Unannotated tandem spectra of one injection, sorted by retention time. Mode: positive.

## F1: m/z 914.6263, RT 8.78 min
Mz: [104.0759, 179.1559, 184.0504, 257.2119, 274.2408, 275.2242, 280.2493, 292.2544, 305.9726, 376.3105, 394.3239, 395.3251, 536.4712, 554.4922, 555.4985, 572.5042, 573.5070, 612.5242, 734.5579, 743.4769, 896.6174, 897.6189, 910.5682, 910.7170, 911.5626, 911.7224, 912.5813, 912.7261]
h: [15, 10, 9, 22, 17, 18, 20, 7, 7, 9, 16, 7, 7, 31, 19, 20, 14, 7, 12, 8, 8, 7, 7, 89, 10, 100, 9, 36]

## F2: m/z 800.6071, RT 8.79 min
Mz: [104.0761, 132.0752, 184.0524, 185.0562, 467.2731, 527.2966, 528.2986, 529.3038, 797.5357, 797.6281, 798.5381, 798.6328, 800.6071]
h: [22, 7, 97, 10, 4, 64, 26, 4, 33, 4, 22, 4, 100]

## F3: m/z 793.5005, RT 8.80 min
Mz: [184.0524, 185.0553, 449.2613, 450.2691, 467.2708, 507.2690, 508.2720, 509.2856, 527.2955, 528.2985, 735.4999, 790.5859, 791.4856, 791.5807, 793.5000]
h: [100, 4, 4, 2, 3, 14, 6, 2, 42, 9, 3, 3, 2, 2, 24]

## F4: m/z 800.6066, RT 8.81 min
Mz: [104.0760, 124.9735, 132.0753, 184.0521, 185.0558, 186.0577, 467.2731, 527.2955, 528.2995, 529.3010, 797.5352, 797.6249, 798.5375, 798.6299, 800.6061]
h: [21, 2, 7, 99, 9, 2, 5, 77, 26, 7, 38, 4, 23, 4, 100]

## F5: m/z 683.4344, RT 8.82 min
Mz: [137.0340, 175.0545, 353.1995, 354.2046, 355.2048, 369.1965, 370.1986, 429.2189, 431.3133, 556.4684, 574.4785, 623.4267, 681.4195, 681.4945, 683.4368]
h: [3, 7, 82, 19, 4, 8, 3, 6, 2, 5, 5, 3, 3, 5, 100]

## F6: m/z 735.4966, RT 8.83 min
Mz: [184.0513, 369.1952, 370.1984, 387.2058, 429.2197, 430.2240, 449.2612, 450.2653, 673.4453, 674.4476, 679.4657, 733.4672]
h: [4, 19, 4, 2, 11, 2, 7, 3, 5, 2, 3, 100]

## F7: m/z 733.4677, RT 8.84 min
Mz: [169.0786, 184.0520, 187.0916, 203.1604, 213.1081, 231.1197, 297.1726, 301.2029, 321.3047, 325.2633, 329.1999, 343.1783, 369.1959, 370.1989, 371.2039, 387.2078, 388.2144, 428.3685, 429.2199, 430.2222, 431.2265, 449.2623, 450.2645, 673.4445, 674.4488, 675.4552, 679.4689, 733.4676]
h: [1, 3, 1, 1, 1, 1, 1, 1, 1, 1, 1, 1, 23, 6, 1, 3, 1, 1, 12, 3, 1, 5, 2, 5, 3, 1, 1, 100]

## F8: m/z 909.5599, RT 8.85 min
Mz: [104.0764, 313.2617, 653.3185, 654.3153, 659.3624, 660.3683, 747.4979, 748.5080, 769.4850, 909.5590]
h: [1, 1, 2, 1, 7, 2, 1, 1, 1, 100]

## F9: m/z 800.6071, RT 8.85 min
Mz: [104.0762, 124.9725, 132.0755, 184.0522, 185.0554, 467.2726, 527.2954, 528.3003, 529.3034, 737.5101, 797.5353, 797.6276, 798.5392, 798.6236, 800.6067]
h: [16, 2, 5, 79, 7, 4, 65, 26, 5, 2, 41, 4, 27, 3, 100]

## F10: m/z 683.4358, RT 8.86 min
Mz: [109.0692, 123.0890, 175.0531, 184.0541, 297.1718, 329.2023, 352.1887, 353.1992, 354.2057, 355.1855, 355.2145, 367.1847, 369.1957, 370.1999, 429.2185, 430.2287, 432.2455, 556.4716, 557.4714, 574.4757, 623.4244, 624.4268, 625.4365, 626.4382, 680.5861, 681.4137, 681.4938, 683.4445]
h: [1, 1, 3, 1, 1, 1, 2, 41, 9, 2, 2, 2, 16, 5, 10, 2, 2, 6, 3, 5, 4, 3, 6, 2, 2, 4, 5, 100]

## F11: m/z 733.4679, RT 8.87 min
Mz: [121.0721, 146.9565, 184.0519, 293.2717, 297.1717, 301.2009, 321.3048, 322.3085, 325.2645, 329.2021, 361.2627, 369.1956, 370.1981, 371.2071, 387.2064, 406.2986, 428.3680, 429.2199, 430.2214, 449.2631, 450.2635, 533.4868, 673.4448, 674.4481, 679.4677, 730.5987, 731.4650, 733.4667]
h: [1, 1, 6, 1, 1, 1, 4, 1, 2, 1, 1, 20, 4, 1, 2, 1, 2, 9, 2, 3, 1, 1, 4, 3, 2, 1, 1, 100]

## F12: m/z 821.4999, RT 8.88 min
Mz: [146.9563, 184.0527, 353.1999, 354.2042, 431.2530, 432.2574, 517.2744, 518.2793, 543.2907, 544.2943, 592.4991, 637.5403, 683.4453, 759.5275, 760.5381, 761.4785, 762.4811, 763.4885, 764.4966, 818.6030, 819.5041, 819.6008, 821.5061]
h: [2, 26, 27, 9, 9, 3, 11, 5, 5, 2, 2, 3, 2, 4, 4, 100, 53, 16, 4, 3, 69, 2, 24]

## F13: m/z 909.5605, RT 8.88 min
Mz: [95.0527, 104.0758, 146.9570, 184.0534, 296.1569, 313.2637, 353.2003, 555.4753, 572.3845, 626.4141, 653.3124, 659.3708, 660.3614, 667.5954, 679.4680, 680.4686, 738.5432, 739.5366, 747.5101, 769.4921, 770.4974, 771.5076, 851.5624, 906.6071, 906.6760, 906.7870, 907.6045, 909.5601]
h: [2, 7, 2, 6, 2, 2, 2, 1, 2, 1, 3, 6, 3, 2, 2, 2, 5, 2, 2, 3, 3, 4, 1, 2, 1, 2, 3, 100]

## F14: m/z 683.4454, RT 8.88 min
Mz: [137.0345, 147.9882, 184.0519, 352.1901, 353.1989, 354.2034, 355.1824, 369.1939, 370.1978, 387.2058, 399.2086, 429.2160, 430.2262, 432.2507, 556.4710, 557.4654, 574.4780, 575.4788, 623.4317, 624.4306, 625.4452, 626.4491, 680.4458, 680.5803, 681.4076, 681.4952, 681.5807, 683.4404]
h: [2, 2, 2, 1, 39, 12, 3, 17, 5, 2, 3, 6, 2, 2, 6, 2, 5, 2, 4, 2, 8, 2, 2, 2, 2, 6, 2, 100]

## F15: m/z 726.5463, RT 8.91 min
Mz: [81.0353, 104.0759, 109.0708, 121.0716, 132.0753, 159.0927, 175.0535, 184.0536, 196.0523, 259.1549, 262.2398, 313.2615, 321.3040, 325.2624, 330.2694, 361.2658, 428.3665, 467.2734, 468.2766, 500.4815, 501.4805, 518.4915, 585.5243, 586.5248, 587.5309, 723.5204, 724.5236, 724.5717]
h: [3, 16, 3, 3, 5, 3, 14, 9, 5, 4, 5, 3, 5, 3, 3, 8, 4, 20, 7, 5, 3, 5, 47, 22, 4, 100, 58, 58]

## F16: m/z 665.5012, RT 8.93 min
Mz: [101.9407, 129.9756, 137.0344, 147.9882, 148.9933, 175.0538, 189.0708, 282.2654, 299.1877, 300.2797, 329.1063, 357.0968, 359.2100, 360.2111, 389.1251, 409.2667, 500.4832, 518.4859, 538.5161, 539.5208, 540.4736, 541.4776, 542.4830, 558.4847, 559.4876, 560.4907, 663.4587, 665.5002]
h: [2, 16, 2, 75, 3, 2, 2, 3, 2, 7, 2, 2, 11, 2, 2, 3, 3, 2, 25, 11, 83, 34, 7, 89, 36, 6, 11, 100]

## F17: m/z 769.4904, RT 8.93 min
Mz: [104.0759, 175.0535, 184.0520, 185.0559, 339.2823, 493.2730, 517.2783, 625.5205, 626.5220, 766.5749, 767.5077, 769.4890]
h: [3, 3, 100, 6, 4, 6, 5, 18, 10, 3, 3, 37]

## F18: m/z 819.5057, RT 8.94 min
Mz: [104.0756, 123.0888, 128.1162, 132.0753, 184.0525, 185.0576, 353.2008, 354.2009, 431.2489, 474.1665, 517.2729, 518.2795, 543.2953, 591.4960, 635.5485, 687.4797, 759.5340, 760.5359, 761.4810, 762.4807, 763.5070, 764.4982, 798.5917, 799.5953, 816.5960, 817.4952, 817.6014, 819.5059]
h: [8, 3, 6, 4, 100, 4, 13, 3, 11, 3, 9, 5, 7, 7, 5, 16, 15, 7, 74, 30, 12, 4, 18, 19, 30, 6, 19, 82]

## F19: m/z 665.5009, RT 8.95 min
Mz: [101.9410, 129.9754, 147.9884, 148.9906, 166.0021, 262.2385, 282.2697, 299.1867, 300.2774, 359.2088, 500.4773, 518.4907, 538.5180, 539.5207, 540.4730, 541.4765, 542.4799, 558.4842, 559.4880, 560.4901, 663.4592, 665.4991]
h: [3, 16, 94, 3, 2, 2, 2, 2, 7, 7, 4, 3, 26, 13, 91, 36, 8, 94, 44, 7, 7, 100]

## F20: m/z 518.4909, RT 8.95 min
Mz: [69.0332, 79.0198, 81.0351, 83.0510, 91.0219, 93.0372, 95.0534, 97.0686, 105.0375, 107.0545, 109.0714, 119.0569, 133.0741, 245.2117, 256.2513, 262.2389, 263.2418, 280.2499, 281.2516, 332.2855, 334.3011, 335.3049, 500.4796, 501.4834, 502.4854, 515.4430, 516.3665, 518.4921]
h: [2, 4, 4, 5, 5, 3, 6, 4, 3, 4, 4, 7, 5, 6, 4, 20, 5, 39, 8, 3, 7, 3, 100, 38, 7, 3, 2, 40]

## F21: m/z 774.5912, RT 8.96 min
Mz: [104.0759, 105.0795, 124.9717, 132.0753, 178.0850, 184.0528, 185.0554, 428.3696, 771.5223, 772.5229, 772.6227, 774.5918]
h: [16, 2, 2, 8, 2, 85, 5, 4, 12, 9, 4, 100]

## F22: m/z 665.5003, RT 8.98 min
Mz: [101.9398, 129.9754, 147.9884, 148.9908, 166.0003, 282.2685, 300.2771, 359.2109, 381.1983, 500.4809, 538.5178, 539.5211, 540.4733, 541.4765, 542.4802, 558.4847, 559.4866, 560.4893, 605.4531, 607.4096, 647.4901, 663.4626, 665.4986]
h: [4, 19, 94, 2, 2, 5, 7, 2, 2, 4, 28, 9, 98, 39, 8, 100, 37, 8, 3, 2, 2, 4, 100]

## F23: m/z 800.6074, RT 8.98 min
Mz: [104.0762, 105.0793, 124.9728, 132.0749, 178.0857, 184.0523, 185.0556, 186.0578, 527.2969, 797.5323, 797.6274, 798.5398, 798.6276, 800.6066]
h: [16, 1, 1, 7, 2, 51, 5, 1, 2, 3, 3, 1, 2, 100]

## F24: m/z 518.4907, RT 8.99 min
Mz: [67.0163, 79.0187, 81.0342, 91.0213, 93.0391, 94.0320, 95.0528, 97.0699, 105.0398, 109.0722, 111.0866, 119.0555, 123.0529, 133.0736, 135.0868, 147.0919, 245.2106, 256.2486, 262.2382, 263.2355, 280.2507, 281.2539, 334.3023, 500.4786, 501.4828, 502.4880, 516.4080, 518.4899]
h: [4, 3, 6, 5, 3, 3, 9, 7, 5, 3, 3, 8, 3, 3, 2, 2, 4, 5, 24, 5, 47, 13, 11, 100, 49, 8, 2, 43]

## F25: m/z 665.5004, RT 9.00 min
Mz: [129.9751, 137.0332, 147.9885, 282.2656, 300.2780, 411.2792, 500.4833, 538.5172, 539.5225, 540.4727, 541.4756, 542.4825, 558.4842, 559.4871, 560.4910, 605.4513, 607.4116, 663.4590, 665.4980]
h: [14, 6, 90, 4, 7, 2, 3, 27, 12, 81, 31, 6, 96, 36, 6, 3, 2, 4, 100]

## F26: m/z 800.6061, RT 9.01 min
Mz: [86.0630, 104.0761, 105.0794, 132.0748, 178.0863, 184.0522, 185.0552, 467.2717, 527.2948, 528.2980, 797.5305, 797.6249, 798.5366, 798.6241, 800.6068]
h: [1, 15, 1, 7, 1, 57, 6, 1, 4, 1, 3, 2, 2, 2, 100]

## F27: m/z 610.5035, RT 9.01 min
Mz: [81.0343, 84.9949, 95.0536, 97.0690, 109.0714, 123.0893, 144.0761, 149.1073, 151.1246, 157.0253, 161.1087, 165.1409, 175.1255, 193.1382, 194.1440, 239.2222, 257.2307, 279.1819, 295.1782, 296.1838, 323.1846, 325.2034, 354.2558, 355.1761, 357.1919, 359.2114, 607.3993, 610.5034]
h: [2, 12, 6, 2, 7, 2, 3, 3, 8, 2, 2, 7, 6, 16, 2, 2, 4, 2, 48, 9, 2, 2, 2, 3, 2, 2, 2, 100]

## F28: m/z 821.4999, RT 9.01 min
Mz: [86.0645, 104.0759, 146.9562, 184.0523, 185.0541, 353.1995, 354.2048, 355.2050, 431.2483, 432.2534, 433.2646, 635.5369, 687.4818, 688.4828, 759.5269, 760.5372, 761.4776, 762.4827, 763.4894, 764.5068, 799.5981, 800.6030, 817.6053, 818.6042, 819.5237, 819.6037, 819.6816, 821.4979]
h: [3, 4, 5, 79, 5, 90, 21, 3, 37, 14, 3, 3, 15, 6, 7, 7, 100, 54, 21, 6, 5, 7, 11, 21, 9, 9, 3, 15]

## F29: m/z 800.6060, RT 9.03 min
Mz: [104.0762, 132.0744, 178.0862, 184.0525, 185.0554, 467.2751, 527.2955, 528.2956, 736.5367, 797.5341, 797.6260, 798.5434, 798.6359, 800.6072]
h: [16, 8, 2, 56, 5, 1, 7, 4, 3, 2, 2, 2, 2, 100]

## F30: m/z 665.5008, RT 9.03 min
Mz: [95.0537, 121.0724, 129.9755, 135.0908, 137.0337, 138.0369, 147.0923, 147.9882, 175.0539, 175.1264, 177.0690, 189.0712, 189.1422, 203.0876, 271.1561, 300.2780, 325.2067, 411.2840, 412.2856, 538.5179, 539.5225, 540.4736, 541.4770, 542.4788, 558.4833, 559.4864, 560.4908, 665.4999]
h: [6, 5, 16, 6, 61, 5, 8, 89, 8, 5, 11, 9, 5, 10, 7, 10, 7, 23, 7, 30, 12, 87, 32, 6, 89, 37, 7, 100]

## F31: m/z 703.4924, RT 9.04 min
Mz: [137.0333, 184.0516, 280.1308, 315.2196, 337.1681, 397.1935, 446.3256, 449.2638, 451.2777, 452.2821, 453.2846, 567.4318, 700.5551, 701.4702, 703.4921]
h: [1, 1, 1, 1, 1, 1, 1, 1, 25, 8, 1, 1, 1, 3, 100]

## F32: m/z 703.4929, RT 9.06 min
Mz: [109.0708, 137.0353, 184.0523, 285.2306, 315.2181, 337.2660, 369.2028, 397.1900, 449.2603, 450.2672, 451.2776, 452.2818, 453.2829, 500.4801, 567.4418, 601.4229, 629.4139, 643.4438, 700.4555, 700.4938, 700.5285, 700.5795, 701.4759, 703.4929]
h: [1, 1, 2, 1, 1, 1, 1, 1, 4, 1, 28, 9, 1, 1, 1, 1, 1, 1, 1, 1, 1, 1, 21, 100]

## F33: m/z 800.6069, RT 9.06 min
Mz: [104.0760, 105.0792, 132.0755, 178.0861, 184.0526, 185.0559, 467.2747, 527.2961, 528.3026, 797.5430, 797.6274, 798.5423, 798.6377, 800.6076]
h: [14, 1, 6, 2, 48, 4, 1, 5, 1, 2, 2, 2, 2, 100]

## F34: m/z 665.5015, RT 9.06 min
Mz: [107.0553, 129.9755, 133.0749, 137.0335, 147.9884, 148.9904, 175.0538, 177.0698, 271.1576, 282.2680, 300.2798, 381.1946, 411.2804, 412.2850, 500.4793, 518.4888, 538.5176, 539.5203, 540.4729, 541.4771, 542.4822, 558.4837, 559.4873, 560.4950, 607.4106, 647.4882, 663.4647, 665.4993]
h: [2, 17, 2, 14, 90, 2, 3, 3, 2, 3, 7, 5, 5, 2, 3, 2, 29, 9, 84, 34, 7, 89, 39, 6, 4, 2, 5, 100]

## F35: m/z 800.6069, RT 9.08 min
Mz: [86.0635, 104.0762, 105.0787, 124.9721, 132.0752, 178.0857, 184.0522, 185.0552, 472.3629, 527.2968, 528.3010, 544.3627, 797.5369, 797.6192, 798.5423, 798.6338, 800.6069]
h: [1, 20, 1, 1, 8, 1, 49, 4, 1, 2, 1, 1, 2, 2, 2, 2, 100]

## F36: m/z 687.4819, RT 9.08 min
Mz: [121.0722, 137.0329, 151.9575, 169.9734, 184.0519, 353.1990, 354.2032, 355.2096, 356.1865, 356.3399, 369.1964, 370.2040, 371.2118, 372.2146, 385.1961, 429.2157, 431.2323, 432.2410, 578.5089, 625.4471, 626.4479, 627.4576, 628.4603, 629.4700, 684.4464, 684.6057, 685.4445, 687.4816]
h: [1, 1, 1, 8, 1, 2, 1, 2, 1, 1, 3, 2, 9, 3, 1, 1, 10, 2, 1, 4, 2, 12, 5, 2, 4, 1, 10, 100]

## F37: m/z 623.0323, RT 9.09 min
Mz: [262.2384, 269.9234, 289.9315, 290.9157, 329.9456, 331.9432, 351.9510, 353.9499, 355.1770, 369.1952, 393.9636, 413.9719, 415.9644, 455.9834, 457.9809, 475.9901, 477.9854, 478.9856, 500.4806, 540.0051, 541.0034, 558.0160, 559.0225, 623.0309]
h: [13, 4, 4, 4, 4, 7, 5, 4, 4, 8, 12, 8, 11, 14, 6, 15, 28, 3, 5, 74, 9, 23, 4, 100]

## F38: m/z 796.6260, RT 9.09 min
Mz: [104.0759, 132.0750, 178.0858, 184.0523, 185.0559, 527.2990, 794.5596, 796.6214]
h: [17, 7, 2, 100, 6, 2, 29, 6]

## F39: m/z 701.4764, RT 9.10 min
Mz: [95.0515, 119.0567, 137.0325, 167.0834, 237.0992, 285.2292, 313.2630, 337.2614, 349.2062, 364.2537, 369.1959, 370.1978, 377.2020, 397.1912, 429.2173, 430.2240, 449.2613, 450.2609, 451.2778, 544.4050, 601.4183, 629.4184, 630.4206, 638.4487, 697.4588, 698.4705, 699.4758, 701.4760]
h: [2, 2, 4, 2, 2, 7, 5, 3, 2, 2, 8, 5, 9, 3, 4, 6, 20, 5, 9, 2, 3, 13, 3, 4, 3, 63, 24, 100]

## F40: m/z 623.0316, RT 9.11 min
Mz: [84.9949, 165.1409, 207.1553, 262.2382, 289.9303, 309.1949, 331.9424, 351.9487, 355.1795, 369.1945, 373.9573, 393.9652, 413.9704, 415.9674, 455.9812, 457.9784, 475.9883, 477.9848, 478.9813, 540.0048, 541.0092, 558.0160, 559.0203, 623.0318]
h: [4, 5, 5, 13, 7, 4, 9, 7, 4, 6, 4, 14, 11, 9, 15, 4, 14, 28, 4, 79, 11, 27, 3, 100]

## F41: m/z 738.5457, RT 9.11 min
Mz: [146.9564, 184.0526, 243.1946, 260.2230, 261.2264, 278.2368, 280.2502, 293.2709, 294.2762, 301.2026, 361.2663, 376.3125, 394.3242, 449.2614, 450.2677, 467.2725, 522.4626, 533.4902, 540.4757, 541.4798, 555.4735, 558.4856, 559.4916, 679.4691, 680.4709, 735.4910, 736.5261, 738.5369]
h: [26, 85, 34, 100, 22, 27, 56, 91, 24, 31, 61, 35, 28, 36, 38, 35, 37, 22, 46, 16, 17, 59, 21, 98, 36, 51, 51, 77]

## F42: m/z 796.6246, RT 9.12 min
Mz: [104.0760, 132.0748, 178.0852, 184.0521, 185.0554, 507.2709, 508.2742, 794.5593, 796.6240]
h: [21, 11, 2, 100, 7, 3, 2, 41, 6]

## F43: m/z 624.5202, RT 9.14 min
Mz: [165.1408, 207.1553, 393.9631, 413.9707, 455.9817, 475.9886, 477.9860, 540.0039, 541.0095, 558.0149, 622.0286, 624.5195]
h: [2, 3, 3, 2, 2, 3, 5, 12, 2, 4, 100, 18]

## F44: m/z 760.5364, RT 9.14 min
Mz: [175.0557, 184.0522, 185.0556, 346.2615, 349.1903, 350.1934, 353.1983, 354.2035, 433.2670, 507.1633, 598.4777, 599.4862, 717.4737, 757.5763, 757.6368, 758.5840, 758.6428, 760.5366]
h: [1, 19, 1, 1, 1, 1, 5, 1, 1, 1, 2, 1, 1, 2, 1, 2, 1, 100]

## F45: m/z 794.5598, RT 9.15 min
Mz: [86.0629, 104.0758, 132.0753, 184.0524, 185.0552, 507.2679, 792.6613, 794.5599]
h: [2, 12, 6, 100, 3, 3, 2, 51]

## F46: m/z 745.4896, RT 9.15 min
Mz: [184.0523, 185.0560, 309.2281, 359.2501, 428.3698, 469.2694, 493.2743, 494.2772, 495.2855, 500.4798, 518.4927, 687.4820, 741.5897, 742.5892, 743.5929, 745.4891]
h: [57, 3, 2, 1, 2, 1, 24, 7, 1, 2, 3, 3, 2, 5, 2, 100]

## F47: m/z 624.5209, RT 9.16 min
Mz: [165.1408, 207.1563, 393.9630, 455.9836, 475.9900, 477.9864, 540.0045, 558.0151, 622.0284, 624.5190]
h: [3, 3, 3, 2, 3, 5, 11, 4, 100, 25]

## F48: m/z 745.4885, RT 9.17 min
Mz: [137.0331, 184.0522, 185.0544, 428.3682, 493.2744, 500.4756, 518.4875, 687.4822, 741.5948, 742.5920, 743.5334, 743.5863, 745.4880]
h: [2, 100, 7, 3, 10, 3, 3, 4, 4, 10, 2, 3, 56]

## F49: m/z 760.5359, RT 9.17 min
Mz: [104.0747, 184.0521, 185.0547, 293.2702, 349.1908, 350.1921, 353.2018, 433.2685, 507.1675, 509.2844, 598.4792, 625.5248, 717.4863, 718.4941, 757.5759, 758.5842, 760.5363]
h: [2, 100, 7, 3, 8, 4, 6, 2, 3, 2, 2, 3, 4, 2, 16, 12, 72]

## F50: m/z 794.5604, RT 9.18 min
Mz: [104.0763, 132.0749, 184.0523, 185.0560, 791.4896, 792.4883, 792.6561, 794.5606]
h: [15, 6, 100, 6, 7, 4, 2, 53]

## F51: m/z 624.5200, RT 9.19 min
Mz: [165.1408, 207.1549, 331.9438, 393.9631, 413.9716, 455.9823, 475.9890, 477.9850, 540.0043, 541.0071, 558.0150, 622.0289, 624.5200]
h: [3, 3, 2, 3, 2, 3, 3, 5, 14, 2, 4, 100, 31]

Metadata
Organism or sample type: Sarcophyton glaucum
Instrument: maXis
Latitude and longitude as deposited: 7.27 N, 134.53 E
Method: C18 reverse phase, ESI positive, maXis
Strain: S. glaucum clade F
Extract: dichloromethane-methanol (1:1)
Material: soft coral crude extract
Setting: Short Drop-Off
Data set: Sarcophyton coral samples from Palau
Keywords: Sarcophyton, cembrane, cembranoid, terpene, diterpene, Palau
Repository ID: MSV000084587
